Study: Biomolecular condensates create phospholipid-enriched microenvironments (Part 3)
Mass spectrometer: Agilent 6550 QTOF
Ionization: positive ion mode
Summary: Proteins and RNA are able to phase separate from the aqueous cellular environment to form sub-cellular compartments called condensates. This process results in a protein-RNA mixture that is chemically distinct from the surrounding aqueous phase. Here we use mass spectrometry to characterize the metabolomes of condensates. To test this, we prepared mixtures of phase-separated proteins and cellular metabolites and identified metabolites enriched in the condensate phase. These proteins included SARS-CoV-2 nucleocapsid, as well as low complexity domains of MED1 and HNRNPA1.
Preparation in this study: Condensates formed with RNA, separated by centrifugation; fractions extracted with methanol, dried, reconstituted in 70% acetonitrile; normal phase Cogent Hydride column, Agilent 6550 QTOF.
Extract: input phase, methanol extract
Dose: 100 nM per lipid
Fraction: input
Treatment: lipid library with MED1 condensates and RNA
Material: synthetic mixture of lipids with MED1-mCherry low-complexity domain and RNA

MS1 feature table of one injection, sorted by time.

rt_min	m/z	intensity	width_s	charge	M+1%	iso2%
25.27	421.336	3.7e3	25	-	-	-
25.28	279.158	4.7e4	200	-	-	-
25.28	249.183	2.0e4	129	-	-	-
25.28	204.113	1.8e4	11	-	-	-
25.28	427.279	1.3e4	74	-	-	-
25.28	175.109	1.0e4	48	-	-	-
25.28	348.185	9.4e3	28	-	-	-
25.28	340.213	8.0e3	38	-	-	-
25.28	317.056	6.2e3	27	-	-	-
25.28	367.991	5.5e3	20	-	-	-
25.28	295.261	4.7e3	18	-	-	-
25.28	223.096	4.3e3	21	-	-	-
25.28	183.137	4.1e3	26	-	-	-
25.28	241.147	4.0e3	9	-	-	-
25.28	199.133	3.7e3	21	-	-	-
25.28	250.224	3.6e3	10	-	-	-
25.28	153.055	3.2e3	19	-	-	-
25.30	238.223	2.5e4	95	-	-	-
25.30	337.060	1.6e4	28	-	-	-
25.30	211.168	6.1e3	35	-	-	-
25.30	255.191	5.3e3	24	-	-	-
25.30	270.141	3.6e3	7	-	-	-
25.32	351.077	1.5e4	31	-	-	-
25.32	267.194	9.5e3	32	-	-	-
25.32	127.074	9.4e3	45	-	-	-
25.32	247.224	8.1e3	39	-	-	-
25.32	259.168	5.9e3	12	-	-	-
25.32	354.242	5.6e3	27	-	-	-
25.32	280.195	4.4e3	25	-	-	-
25.32	207.137	4.2e3	9	-	-	-
25.32	373.059	3.2e3	13	-	-	-
25.32	165.126	3.1e3	13	-	-	-
25.32	268.126	2.9e3	9	-	-	-
25.33	197.117	4.4e3	21	-	-	-
25.33	181.084	3.6e3	24	-	-	-
25.33	391.283	2.6e3	8	-	-	-
25.35	249.219	1.8e4	98	-	-	-
25.35	368.227	6.9e3	30	-	-	-
25.35	271.201	4.6e3	9	-	-	-
25.35	274.220	3.8e3	16	-	-	-
25.35	263.121	3.5e3	9	-	-	-
25.35	257.074	3.5e3	18	-	-	-
25.35	324.269	3.1e3	12	-	-	-
25.35	236.135	3.0e3	8	-	-	-
25.35	264.194	2.2e3	10	-	-	-
25.36	359.044	6.0e3	11	-	-	-
25.36	81.030	4.8e3	22	-	-	-
25.36	651.134	3.5e3	14	-	-	-
25.36	256.159	3.5e3	15	-	-	-
25.36	357.205	3.4e3	7	-	-	-
25.36	157.085	3.0e3	11	-	-	-
25.36	345.204	2.8e3	8	-	-	-
25.36	338.340	2.5e3	5	-	-	-
25.36	256.126	2.5e3	16	-	-	-
25.36	314.267	2.3e3	8	-	-	-
25.38	316.158	4.8e3	9	-	-	-
25.38	137.131	2.0e3	6	-	-	-
25.38	357.311	2.0e3	8	-	-	-
25.40	367.222	2.6e4	439	-	-	-
25.40	399.248	2.1e4	113	1	29	-
25.40	125.095	3.7e3	5	-	-	-
25.40	286.237	3.1e3	11	-	-	-
25.40	371.317	3.0e3	21	-	-	-
25.40	319.225	2.2e3	9	-	-	-
25.40	139.091	2.2e3	8	-	-	-
25.40	169.157	2.1e3	7	-	-	-
25.41	301.175	4.3e3	22	-	-	-
25.43	715.489	5.9e3	31	-	-	-
25.43	375.017	3.7e3	15	-	-	-
25.43	412.286	2.2e3	8	-	-	-
25.45	324.189	2.8e3	5	-	-	-
25.45	349.245	2.1e3	5	-	-	-
25.45	657.183	2.0e3	9	-	-	-
25.46	451.316	3.3e3	22	-	-	-
25.46	192.109	3.3e3	19	-	-	-
25.46	305.246	2.7e3	7	-	-	-
25.46	363.252	2.1e3	6	-	-	-
25.48	629.152	7.7e3	22	-	-	-
25.48	169.122	3.7e3	20	-	-	-
25.48	180.108	3.3e3	15	-	-	-
25.48	331.224	3.1e3	12	-	-	-
25.48	342.014	2.8e3	14	-	-	-
25.48	665.150	2.5e3	12	-	-	-
25.48	337.309	2.4e3	13	-	-	-
25.48	189.126	2.3e3	12	-	-	-
25.48	437.011	2.0e3	7	-	-	-
25.50	643.168	6.2e3	20	-	-	-
25.50	227.128	5.1e3	22	-	-	-
25.50	373.177	3.2e3	10	-	-	-
25.50	748.482	2.5e3	7	-	-	-
25.51	117.112	1.4e4	18	-	-	-
25.51	353.035	1.3e4	19	-	-	-
25.51	259.161	4.8e3	5	-	-	-
25.51	229.153	3.8e3	9	-	-	-
25.51	387.252	3.3e3	16	-	-	-
25.51	313.276	3.1e3	12	-	-	-
25.53	327.260	4.9e3	17	-	-	-
25.53	681.123	4.4e3	13	-	-	-
25.53	357.202	4.4e3	26	-	-	-
25.53	241.143	4.0e3	6	-	-	-
